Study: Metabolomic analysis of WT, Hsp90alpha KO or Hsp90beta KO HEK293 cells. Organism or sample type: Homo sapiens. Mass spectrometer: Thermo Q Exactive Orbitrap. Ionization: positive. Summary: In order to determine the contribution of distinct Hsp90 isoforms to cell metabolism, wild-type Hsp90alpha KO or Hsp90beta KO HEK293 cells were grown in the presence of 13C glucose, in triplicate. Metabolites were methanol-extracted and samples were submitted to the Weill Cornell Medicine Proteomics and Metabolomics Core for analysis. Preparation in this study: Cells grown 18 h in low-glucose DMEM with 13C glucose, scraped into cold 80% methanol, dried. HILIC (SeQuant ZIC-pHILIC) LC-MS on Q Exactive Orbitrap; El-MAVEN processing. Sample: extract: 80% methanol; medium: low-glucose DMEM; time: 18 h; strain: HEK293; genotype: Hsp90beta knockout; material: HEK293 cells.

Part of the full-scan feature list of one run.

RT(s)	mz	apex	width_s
497	114.091	6.0e5	17
497	174.014	4.9e5	17
499	141.066	6.9e5	17
499	303.056	3.2e5	14
510	124.087	5.5e5	29
514	162.112	6.7e7	14
514	160.133	4.3e6	14
514	83.060	2.4e6	21
514	74.096	6.1e5	10
514	184.094	4.6e5	14
515	104.107	6.7e6	4
516	146.117	1.3e7	15
517	147.121	9.9e5	15
517	211.069	3.8e5	27
517	80.049	3.7e5	15
517	189.087	3.3e5	27
519	265.111	2.6e6	14
519	105.110	7.3e5	6
519	226.045	6.7e5	16
519	105.042	4.2e5	10
519	147.044	3.2e5	6
520	122.081	1.5e6	17
522	222.055	1.7e6	194
522	132.102	1.0e6	50
522	144.102	8.0e5	15
522	234.077	4.3e5	53
524	182.081	2.7e7	16
524	136.076	3.2e6	16
524	165.054	2.9e6	15
524	206.077	1.2e6	76
524	147.044	4.1e5	10
524	123.044	4.1e5	16
524	140.002	3.4e5	47
525	86.096	3.9e6	7
525	81.045	1.0e6	47
525	192.024	8.1e5	34
525	173.092	4.7e5	11
525	367.081	3.7e5	14
527	102.128	3.8e6	12
527	100.112	4.8e5	11
530	167.048	3.6e5	162
531	86.096	4.1e6	11
531	181.028	3.3e6	198
532	102.128	3.8e6	30
532	165.051	2.4e6	83
532	241.049	6.1e5	128
532	139.050	5.5e5	14
532	225.072	3.7e5	52
536	222.005	4.0e5	42
537	170.092	7.7e5	16
541	157.061	3.4e5	16
543	175.108	3.4e5	13
553	385.128	1.8e6	16
553	127.050	5.8e5	14
554	407.110	4.3e5	16
554	80.049	3.7e5	46
554	390.145	3.6e5	16
556	83.060	1.3e6	14
556	104.071	1.0e6	44
561	166.053	5.1e6	13
562	188.035	1.2e6	12
562	210.017	4.2e5	13
570	133.074	2.1e6	7
571	176.040	4.0e5	9
572	132.067	4.2e6	15
572	102.128	3.9e6	14
572	280.091	3.3e6	11
572	83.060	2.1e6	9
572	118.086	6.2e5	15
573	154.058	3.4e6	12
573	411.161	4.6e5	10
575	132.071	1.8e6	11
575	542.231	6.1e5	10
576	258.110	1.9e7	16
576	389.179	2.6e6	14
576	129.066	1.1e6	5
576	120.065	9.1e5	5
576	261.120	7.3e5	17
577	116.071	4.4e5	8
577	520.248	4.1e5	12
578	133.074	3.4e6	8
578	651.318	4.2e5	11
578	547.269	4.1e5	13
580	525.285	2.7e6	10
580	416.197	8.6e5	16
580	678.335	4.5e5	11
580	656.353	4.3e5	11
580	809.405	4.1e5	10
581	132.083	1.8e6	16
581	81.045	1.0e6	22
581	132.085	6.6e5	22
581	394.215	3.4e5	12
581	132.086	3.3e5	19
582	102.055	1.1e6	5
583	133.074	3.9e6	14
583	285.128	1.9e6	18
584	263.146	3.6e7	14
584	133.080	1.5e7	23
584	93.065	7.8e5	5
584	264.143	6.2e5	14
586	132.077	3.4e8	23
586	90.055	1.0e7	6
586	154.058	4.3e6	8
586	114.066	6.0e5	31
587	74.060	1.9e6	6
587	136.048	1.2e6	24
587	260.135	8.3e5	10
587	120.061	3.9e5	5
587	343.164	3.5e5	12
587	145.984	3.5e5	11
588	132.071	2.4e6	19
588	132.081	2.2e6	22
588	170.032	4.3e5	14
589	102.055	3.4e6	14
589	83.060	2.3e6	19
589	116.071	5.0e5	74
589	287.146	4.5e5	11
589	161.092	3.9e5	14
590	120.065	5.7e7	14
590	129.066	1.2e7	13
590	102.128	4.7e6	16
590	74.060	2.1e6	11
590	93.065	1.8e6	12
590	118.086	7.5e5	11
590	380.151	6.8e5	11
590	80.049	4.7e5	36
590	200.040	4.2e5	10
590	156.082	3.4e5	17
591	90.055	1.6e7	10
591	178.058	2.8e6	11
591	164.029	1.2e6	10
591	396.128	5.3e5	11
593	156.077	6.0e7	17
593	83.060	2.5e6	30
593	110.071	1.4e6	10
593	81.045	9.7e5	17
593	157.074	6.9e5	10
593	74.096	5.6e5	34
593	131.082	4.3e5	14
593	95.060	3.7e5	167
595	132.101	8.6e5	16
596	90.055	1.4e7	8
596	110.027	5.5e6	5
596	126.022	7.7e5	4
596	118.086	7.2e5	7
596	291.021	4.7e5	8
596	366.115	3.4e5	10
597	146.092	2.4e6	13
597	269.039	2.0e6	10
599	196.073	4.8e5	16
600	247.057	3.3e6	12
600	344.088	1.3e6	8
600	356.077	8.2e5	8
600	132.101	7.4e5	5
602	110.027	9.9e6	10
602	322.106	5.1e6	11
604	235.041	9.9e5	10
604	81.045	9.0e5	6
604	118.086	7.2e5	6
604	92.016	4.0e5	12
605	132.101	7.4e5	5
605	485.070	7.0e5	10
605	245.080	3.8e5	16
606	610.085	5.0e5	7
606	735.099	3.2e5	8
608	81.045	1.1e6	17
608	125.071	5.9e5	72
608	101.071	5.8e5	5
610	167.048	5.8e6	13
610	130.159	2.5e6	55
610	127.025	1.8e6	13
610	361.182	1.2e6	8
610	349.117	9.7e5	7
610	251.123	8.1e5	9
610	124.087	7.1e5	164
610	127.021	6.6e5	12
610	229.118	5.3e5	18
611	126.022	8.6e7	13
611	102.128	4.8e6	27
611	143.048	2.9e6	12
611	293.145	1.2e6	8
611	522.120	1.2e6	7
611	130.044	1.2e6	8
611	376.050	7.4e5	13
611	74.096	6.3e5	98
611	773.076	5.8e5	18
611	647.134	5.2e5	8
611	772.148	4.8e5	8
612	251.036	4.4e6	13
612	147.081	2.6e6	17
612	130.054	1.3e6	17
612	501.066	1.0e6	12
612	288.138	7.2e5	20
612	215.069	4.6e5	13
613	626.080	8.1e5	9
613	785.077	5.2e5	9
613	126.018	3.7e5	15
613	787.074	3.5e5	11
613	518.091	3.3e5	11
613	751.094	3.1e5	8
